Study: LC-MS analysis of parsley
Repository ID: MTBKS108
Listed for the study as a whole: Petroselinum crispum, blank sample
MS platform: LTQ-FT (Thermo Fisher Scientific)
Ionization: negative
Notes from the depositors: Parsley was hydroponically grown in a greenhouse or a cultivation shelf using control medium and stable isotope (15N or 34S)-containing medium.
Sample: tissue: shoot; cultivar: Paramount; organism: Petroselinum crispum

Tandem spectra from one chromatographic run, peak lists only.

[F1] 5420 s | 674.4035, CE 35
mass         Abundance %
215.189      75
216.125      25
279.251      100
280.314      41
287.058      4
394.217      12
412.138      3
439.294      9
459.323      3
476.276      24
477.534      7
483.509      3
504.573      2
591.263      2
599.412      3
606.768      3
629.114      4
630.838      4
631.510      11
633.178      6
654.908      15
657.315      7

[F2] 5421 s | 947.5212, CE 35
mass         Abundance %
332.155      18
630.973      46
637.044      20
686.514      29
711.537      32
751.738      23
811.395      18
867.929      25
869.674      47
879.437      44
887.241      40
901.415      23
927.869      49
929.214      35
947.528      100

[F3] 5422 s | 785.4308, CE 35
mass         Abundance %
284.791      13
339.107      27
381.051      22
454.213      22
455.088      19
459.039      11
513.011      11
567.225      21
608.716      18
641.697      16
655.139      12
679.277      16
689.208      28
707.097      100
707.793      30
712.862      13
739.005      21
747.749      13
749.365      18
757.806      18
765.140      19
766.829      39

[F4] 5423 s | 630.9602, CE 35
mass         Abundance %
199.231      30
279.284      26
281.205      74
331.035      21
350.002      12
376.011      11
381.090      100
431.092      19
448.332      40
451.476      10
495.374      10
539.906      10
555.554      23
557.254      20
563.268      41
569.135      9
583.772      10
586.897      16
587.687      29
593.139      11
612.396      64
613.508      25

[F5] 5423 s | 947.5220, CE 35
mass         Abundance %
532.728      25
544.462      34
563.276      39
587.215      9
623.514      25
791.281      33
828.900      100
859.686      20
866.699      34
868.926      15
904.033      16
928.576      12
929.800      13

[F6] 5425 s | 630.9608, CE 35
mass         Abundance %
199.020      38
200.136      29
219.079      14
264.192      15
269.010      30
279.075      33
281.046      100
331.059      86
331.966      20
381.052      58
431.124      48
470.246      17
480.966      36
497.948      20
506.074      17
556.313      19
563.249      40
585.087      21
589.375      18
594.335      21
612.737      54
613.661      36

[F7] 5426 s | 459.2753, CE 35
mass         Abundance %
144.984      100
146.033      54
163.979      3
201.225      3
205.057      5
208.779      3
243.801      3
253.161      3
314.354      10
360.279      2
375.161      3
405.892      3
414.209      6
415.256      15
416.501      16
424.511      2
441.444      3
442.243      10
443.301      12
444.272      4
445.420      41
452.327      2

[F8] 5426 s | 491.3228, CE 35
mass         Abundance %
235.146      3
253.205      8
255.240      100
287.360      3
381.761      1
385.411      1
405.121      2
407.290      1
411.309      1
421.941      1
445.279      3
447.476      4
448.404      1
455.387      2
473.274      14

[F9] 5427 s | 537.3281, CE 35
mass         Abundance %
253.213      9
285.018      2
342.985      5
406.242      3
410.772      2
452.174      2
455.828      2
470.143      8
474.414      3
475.547      8
476.568      3
478.313      4
491.008      8
492.134      100
493.342      5
494.214      2
503.338      2
511.099      2
519.402      28
520.522      9
521.397      2
523.523      2

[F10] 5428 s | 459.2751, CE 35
mass         Abundance %
145.081      100
146.009      35
161.162      3
162.942      6
163.982      5
192.135      8
192.884      2
253.086      2
255.136      2
269.188      3
295.257      2
313.232      7
376.438      3
391.123      2
400.485      2
433.531      2
441.133      3
442.229      13
443.377      2
444.265      9
445.339      44
446.150      2

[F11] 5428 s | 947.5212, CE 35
mass         Abundance %
379.072      93
604.349      47
610.445      30
618.520      44
656.614      47
859.884      53
879.670      64
884.110      56
901.728      49
904.195      100
930.226      95

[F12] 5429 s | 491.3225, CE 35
mass         Abundance %
221.071      1
235.086      6
253.029      7
255.267      100
293.221      2
307.361      1
314.895      1
359.340      1
403.147      1
405.129      2
407.269      2
419.318      2
423.298      3
445.212      4
447.536      8
454.849      1
455.456      1
459.362      2
469.078      3
473.399      8
475.242      2
476.144      3

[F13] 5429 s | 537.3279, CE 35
mass         Abundance %
228.157      4
235.142      6
255.300      32
256.290      27
368.375      6
372.411      4
440.244      3
452.515      5
470.096      5
476.578      7
480.385      4
492.351      100
493.259      6
494.430      4
501.597      7
502.658      5
518.154      5
519.307      9
520.331      32
521.078      24
522.144      9
523.910      10

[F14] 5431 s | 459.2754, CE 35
mass         Abundance %
145.052      100
163.026      6
191.184      3
205.056      1
295.299      2
305.257      1
313.239      15
346.893      1
369.338      1
387.396      1
412.902      1
415.428      6
417.147      2
427.152      2
441.346      8
443.484      4
453.262      1

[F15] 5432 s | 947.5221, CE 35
mass         Abundance %
479.283      9
500.425      27
617.131      19
634.126      41
838.510      14
870.144      17
885.813      33
904.279      100
916.494      14
928.940      21
929.565      12
930.751      36

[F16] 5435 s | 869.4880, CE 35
mass         Abundance %
277.322      36
305.182      17
379.190      26
397.176      36
415.239      11
512.421      16
554.823      13
591.273      100
598.058      24
609.184      30
657.175      42
675.281      28
765.718      16
772.127      13
781.346      11
806.089      12
821.296      13
822.986      14
826.076      10
829.064      12
837.258      10
851.100      28

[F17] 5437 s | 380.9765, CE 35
mass         Abundance %
119.060      17
125.096      8
168.989      39
172.822      9
231.037      33
239.203      12
253.224      11
267.123      9
282.971      8
295.084      8
311.291      14
319.317      22
321.248      13
333.219      16
335.309      33
337.286      100
345.183      12
349.137      13
351.674      8
353.241      13
362.325      38
363.339      99

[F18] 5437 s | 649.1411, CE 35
mass         Abundance %
348.051      2
348.977      1
428.140      2
434.363      2
435.316      4
504.585      5
541.770      2
544.439      2
554.348      2
562.531      2
580.431      1
588.118      8
594.971      3
599.249      2
604.614      9
605.317      100
611.984      2
613.017      3
614.648      3
629.008      7
630.494      10
631.555      22

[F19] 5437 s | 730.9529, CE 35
mass         Abundance %
269.138      50
280.997      100
331.310      65
369.265      24
380.975      52
400.155      20
430.981      29
468.949      18
481.211      31
531.075      32
563.368      22
567.755      20
571.281      32
580.988      17
585.517      38
627.132      37
666.330      25
671.299      19
687.225      27
701.277      51
713.490      86
715.318      25

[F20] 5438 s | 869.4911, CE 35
mass         Abundance %
277.347      31
287.150      14
379.225      100
397.300      85
414.936      36
555.045      15
583.484      17
590.834      29
591.499      21
609.228      56
657.187      78
675.196      70
683.069      16
770.855      20
785.070      14
791.961      10
805.402      12
811.325      17
821.552      19
823.333      10
825.367      30
851.468      28

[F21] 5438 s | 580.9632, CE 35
mass         Abundance %
218.813      5
268.964      11
280.934      12
319.138      8
331.121      13
380.931      16
395.088      4
433.322      31
434.334      100
435.345      24
483.740      6
486.968      7
518.982      6
519.854      7
523.093      7
534.360      14
536.899      14
537.631      6
544.084      10
545.539      8
562.514      23
563.450      43

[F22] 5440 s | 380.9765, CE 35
mass         Abundance %
118.850      23
168.962      27
181.092      16
231.018      23
253.184      9
287.256      7
297.334      10
309.164      16
312.304      10
319.322      26
321.345      28
323.078      12
325.254      11
333.297      6
334.724      10
336.312      12
337.335      77
341.312      7
349.259      14
352.313      7
362.328      24
363.306      100

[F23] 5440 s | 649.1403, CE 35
mass         Abundance %
284.816      4
377.213      6
395.347      5
469.475      4
480.263      3
503.333      6
514.345      2
519.297      4
545.484      3
558.502      4
575.429      4
587.721      3
589.487      8
591.769      4
599.798      4
603.352      6
605.207      100
613.514      3
624.808      2
630.384      9
631.455      16
633.195      5

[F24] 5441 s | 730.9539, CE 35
mass         Abundance %
269.153      37
318.871      34
458.741      33
477.541      42
483.350      27
530.840      68
541.388      42
545.211      47
581.300      28
586.019      23
597.170      23
601.149      24
632.368      28
645.365      100
647.133      45
667.028      39
674.025      25
687.362      74
706.267      38
709.060      25
711.059      84
712.713      66

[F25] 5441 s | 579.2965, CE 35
mass         Abundance %
284.922      3
353.216      2
415.383      7
433.387      100
435.335      2
443.101      2
447.247      2
459.035      2
481.202      2
491.349      2
495.046      3
503.309      2
505.467      2
519.409      2
520.490      2
521.485      2
533.212      5
534.702      2
535.434      3
560.941      5
561.555      31
562.730      2

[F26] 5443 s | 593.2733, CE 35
mass         Abundance %
223.014      27
240.941      46
277.150      17
284.039      22
299.173      100
315.115      63
333.400      6
447.371      8
463.365      7
473.138      8
505.595      6
517.378      5
530.324      10
531.765      12
533.219      11
539.121      6
547.862      10
549.498      28
557.358      8
574.906      11
575.666      27
577.391      9

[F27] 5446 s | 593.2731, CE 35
mass         Abundance %
222.982      16
241.050      38
259.230      5
277.339      46
280.919      5
284.157      22
299.101      100
315.164      96
333.210      8
353.180      10
473.373      14
479.219      4
483.209      5
509.018      6
531.816      12
535.422      5
546.466      7
549.352      41
550.246      8
557.710      12
575.437      54
577.428      6

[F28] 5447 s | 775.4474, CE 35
mass         Abundance %
271.073      27
341.170      14
355.067      15
429.357      13
436.236      13
439.135      24
538.537      19
595.490      23
655.801      18
670.958      36
681.424      15
695.629      28
696.516      60
712.929      23
729.353      70
730.708      40
737.231      20
754.928      100
756.379      17
757.514      54
759.745      13
773.517      18

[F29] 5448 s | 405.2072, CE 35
mass         Abundance %
119.070      6
144.912      21
163.007      17
273.268      6
289.332      8
299.260      23
305.250      7
307.215      11
311.350      6
317.340      6
333.244      11
334.287      8
335.201      8
345.170      11
349.187      27
359.367      7
361.330      52
363.410      12
377.362      18
387.222      100
388.240      10
389.370      10

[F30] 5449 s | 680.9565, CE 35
mass         Abundance %
249.219      14
281.127      41
330.995      18
369.109      24
405.435      33
407.482      39
413.296      14
418.845      19
431.284      18
449.350      46
481.314      20
606.139      22
613.430      20
617.213      12
618.697      22
619.673      15
634.842      14
636.184      100
637.213      59
645.461      28
662.993      12
663.653      26

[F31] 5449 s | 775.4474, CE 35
mass         Abundance %
229.115      16
429.340      12
521.501      37
522.607      20
538.754      16
562.637      19
593.544      29
605.467      15
655.542      17
675.544      49
679.036      12
697.398      19
711.244      21
715.597      92
729.036      100
730.811      47
735.221      21
754.835      96
755.878      31
756.850      78
759.366      25
760.480      24

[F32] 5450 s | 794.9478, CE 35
mass         Abundance %
255.082      1
269.293      1
277.910      1
282.122      6
307.248      2
444.200      2
599.732      1
633.276      1
676.980      1
704.662      1
710.496      6
731.017      100
742.537      1
748.381      20
749.507      3
750.137      4
750.829      2
754.708      1
758.918      2
763.540      1
776.778      3

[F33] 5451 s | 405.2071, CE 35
mass         Abundance %
119.083      6
145.046      19
163.031      14
237.062      8
255.311      8
290.124      11
299.157      26
303.346      7
304.357      8
305.252      8
307.209      8
311.232      11
333.279      12
334.205      7
345.057      16
346.060      7
349.283      30
359.379      6
361.343      57
377.179      29
386.676      12
387.410      100

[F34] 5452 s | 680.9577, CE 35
mass         Abundance %
268.866      30
277.030      25
281.148      34
331.127      41
381.227      51
444.179      22
449.284      70
461.273      21
465.699      22
472.113      32
479.505      22
493.287      25
531.276      25
594.823      31
603.304      47
605.162      29
617.373      25
634.824      59
636.065      100
649.201      75
662.371      81
663.546      94

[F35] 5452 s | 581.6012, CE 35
mass         Abundance %
169.056      7
280.961      13
331.126      30
369.438      11
373.322      13
381.083      22
434.353      7
435.449      7
451.320      6
494.158      20
517.561      7
521.094      44
521.784      8
527.294      6
535.320      13
537.423      42
538.302      17
541.571      6
544.768      5
545.413      7
563.494      100
564.340      11

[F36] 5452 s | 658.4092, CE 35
mass         Abundance %
201.204      100
271.067      7
327.910      22
380.146      11
392.468      6
437.215      12
474.322      53
569.531      6
571.092      6
574.683      6
590.257      14
594.862      7
599.150      7
611.993      18
614.400      14
616.278      6
618.057      6
625.866      12
639.394      13
640.465      40
642.541      10
643.616      6

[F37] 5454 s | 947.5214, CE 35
mass         Abundance %
473.163      28
573.751      12
593.292      18
709.515      28
723.314      23
759.236      47
777.900      27
801.014      15
817.586      19
846.044      62
869.232      45
883.511      100
902.131      16
907.967      13
926.888      37
929.548      92
930.813      91

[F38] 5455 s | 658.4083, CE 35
mass         Abundance %
201.109      89
277.267      100
394.468      5
403.282      14
405.682      11
420.357      6
426.067      9
474.328      49
480.238      5
520.946      4
536.031      3
574.301      9
576.354      7
589.120      6
593.207      4
597.980      4
611.830      24
616.398      5
622.076      7
640.514      19
641.607      4
642.322      6

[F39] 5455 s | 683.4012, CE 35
mass         Abundance %
251.257      34
253.216      22
277.175      11
279.245      19
280.064      7
421.267      9
431.218      31
447.226      14
449.336      100
469.734      7
569.737      5
603.042      5
607.544      6
614.525      7
620.804      9
623.157      6
625.294      11
637.245      6
639.424      23
647.454      8
663.263      10
665.201      28

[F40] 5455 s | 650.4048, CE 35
mass         Abundance %
196.093      2
215.116      100
255.288      59
387.337      3
408.362      2
410.890      2
432.325      2
452.384      24
519.382      2
551.590      5
554.286      1
561.595      2
590.623      3
591.483      5
592.753      5
605.063      3
606.206      61
607.366      4
614.123      2
619.297      3
631.789      12
632.599      1

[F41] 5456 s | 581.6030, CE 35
mass         Abundance %
281.103      24
281.909      13
331.029      40
365.180      12
375.995      10
381.240      24
431.192      13
433.278      9
435.409      28
438.257      9
443.313      11
454.546      12
479.586      11
505.562      11
513.352      12
523.578      14
537.544      25
539.611      11
545.578      10
547.589      9
563.414      100
564.313      23

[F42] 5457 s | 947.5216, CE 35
mass         Abundance %
433.186      55
447.428      19
574.328      16
617.035      34
752.668      19
771.655      100
782.995      19
799.172      18
801.909      65
854.504      26
860.881      31
861.796      24
869.529      14
872.846      50
873.633      43
875.483      78
887.189      28
889.471      80
903.766      36
928.898      79

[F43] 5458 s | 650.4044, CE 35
mass         Abundance %
197.093      3
215.086      100
255.283      89
367.193      3
428.275      3
452.329      41
531.404      2
548.076      6
563.220      3
566.136      3
587.935      3
590.594      2
591.786      3
602.070      8
603.498      2
606.162      60
607.016      6
609.287      3
614.149      3
630.166      3
631.654      15
636.455      4

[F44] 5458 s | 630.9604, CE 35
mass         Abundance %
219.113      16
225.139      14
319.010      27
331.085      72
337.119      26
350.112      13
358.189      11
369.227      24
381.109      65
426.081      11
430.904      100
463.482      17
507.109      23
516.249      18
540.106      22
542.401      18
563.301      51
573.002      19
585.246      66
597.216      19
599.005      11
611.069      22

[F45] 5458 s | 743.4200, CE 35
mass         Abundance %
253.309      1
255.308      7
277.334      7
279.342      16
412.341      1
413.314      3
415.262      2
483.320      3
487.186      1
489.367      1
507.399      100
665.096      3
724.456      1

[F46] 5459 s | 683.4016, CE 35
mass         Abundance %
251.148      36
253.279      11
277.142      20
405.321      6
407.342      12
415.867      7
423.449      6
431.380      46
440.112      9
447.187      13
449.228      100
482.339      6
493.017      7
509.302      8
521.181      8
583.380      9
609.274      8
615.156      9
636.993      22
638.921      6
647.505      24
665.329      40

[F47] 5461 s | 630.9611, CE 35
mass         Abundance %
199.053      22
200.053      36
269.136      21
281.145      73
319.168      19
331.085      29
369.010      25
381.155      39
425.261      13
430.990      14
447.172      19
455.105      13
483.268      24
532.379      14
541.655      12
553.246      15
562.001      14
563.345      100
583.976      26
584.880      29
586.482      15
613.200      33

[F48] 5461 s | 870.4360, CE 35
mass         Abundance %
356.253      14
379.135      10
397.038      2
416.437      2
462.489      4
522.046      3
574.193      5
591.123      2
592.331      9
609.103      4
610.187      3
619.829      2
655.876      2
657.900      3
729.467      3
766.263      2
781.857      2
805.891      2
824.388      100
842.900      2
852.266      7
862.496      2

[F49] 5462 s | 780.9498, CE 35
mass         Abundance %
267.708      23
269.010      39
281.041      68
369.209      18
381.172      23
451.003      19
485.070      24
508.577      22
523.533      42
531.008      98
587.185      24
636.083      22
637.397      36
648.994      43
696.998      19
721.198      21
734.623      86
735.717      64
736.452      100
760.789      18
762.480      100
763.263      85

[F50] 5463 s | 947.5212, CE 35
mass         Abundance %
425.250      53
592.502      62
630.318      43
681.147      26
801.362      22
802.113      100
816.726      92
864.135      35
901.928      38
903.438      67
908.310      22
928.281      33
930.659      51

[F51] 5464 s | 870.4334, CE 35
mass         Abundance %
277.322      6
280.053      3
305.201      2
356.207      14
379.365      5
397.203      2
421.960      3
493.437      2
511.061      2
574.174      7
591.710      6
592.385      24
609.625      2
610.311      4
657.076      4
709.439      3
762.740      3
786.032      2
824.347      100
825.374      2
834.224      2
852.296      5

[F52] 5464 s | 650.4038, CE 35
mass         Abundance %
215.132      100
216.161      44
289.130      8
412.338      9
424.988      6
435.138      16
452.392      22
453.357      33
537.257      7
545.721      7
567.251      19
588.613      8
589.558      8
591.394      11
597.478      5
605.398      15
607.215      48
607.944      7
615.227      50
622.674      10
631.111      18
633.549      40

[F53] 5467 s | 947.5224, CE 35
mass         Abundance %
548.314      22
587.353      67
589.556      29
652.639      29
778.466      23
885.878      60
886.714      56
906.958      100
916.632      98
927.936      25
929.166      37
931.802      44

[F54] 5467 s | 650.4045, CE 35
mass         Abundance %
215.055      100
216.237      63
255.217      77
256.304      63
315.077      11
394.269      7
395.160      7
397.470      8
447.280      11
452.392      34
453.306      35
541.442      12
567.230      11
591.330      49
593.205      13
597.412      8
607.195      43
615.460      12
621.645      7
623.106      12
631.120      17
633.270      49

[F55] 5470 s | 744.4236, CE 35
mass         Abundance %
255.227      7
277.246      8
279.239      10
280.260      3
412.318      1
413.240      3
415.329      3
483.418      2
505.376      2
507.262      100
508.328      22
666.205      1
698.166      1

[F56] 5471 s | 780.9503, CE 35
mass         Abundance %
266.204      8
280.990      20
330.930      5
381.231      7
431.313      9
474.712      6
481.155      7
482.184      10
502.952      7
505.540      5
531.217      8
634.831      15
705.539      6
712.575      7
726.673      5
734.706      7
735.609      6
736.532      10
744.570      5
762.522      100
763.533      20
780.947      6

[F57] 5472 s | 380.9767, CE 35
mass         Abundance %
118.853      18
169.103      15
181.077      10
199.096      8
203.237      6
231.142      11
255.199      22
295.156      6
297.046      20
307.091      7
309.274      8
312.384      13
324.244      7
333.020      13
335.110      16
337.330      68
338.105      7
339.277      11
345.318      13
362.402      27
363.346      100
365.299      12

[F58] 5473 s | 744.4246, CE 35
mass         Abundance %
255.297      5
277.328      7
279.192      12
280.205      3
413.353      2
415.360      2
483.404      2
489.376      1
505.294      2
507.305      100
508.265      23

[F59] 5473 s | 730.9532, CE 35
mass         Abundance %
218.892      37
244.179      29
268.921      50
281.068      31
324.397      49
331.118      54
365.228      28
369.175      53
381.035      100
419.009      42
427.398      27
431.044      77
486.593      24
530.961      73
585.414      67
623.222      26
634.396      33
648.245      37
666.222      68
684.192      47
712.660      39
713.799      69

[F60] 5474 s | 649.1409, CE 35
mass         Abundance %
286.241      2
367.406      5
428.885      2
437.289      4
448.977      2
465.019      4
523.133      2
546.913      3
563.116      2
587.747      3
591.479      7
593.567      5
594.669      5
595.400      4
602.698      5
603.763      3
605.248      100
611.383      2
613.391      6
630.706      6
631.558      10
635.206      4
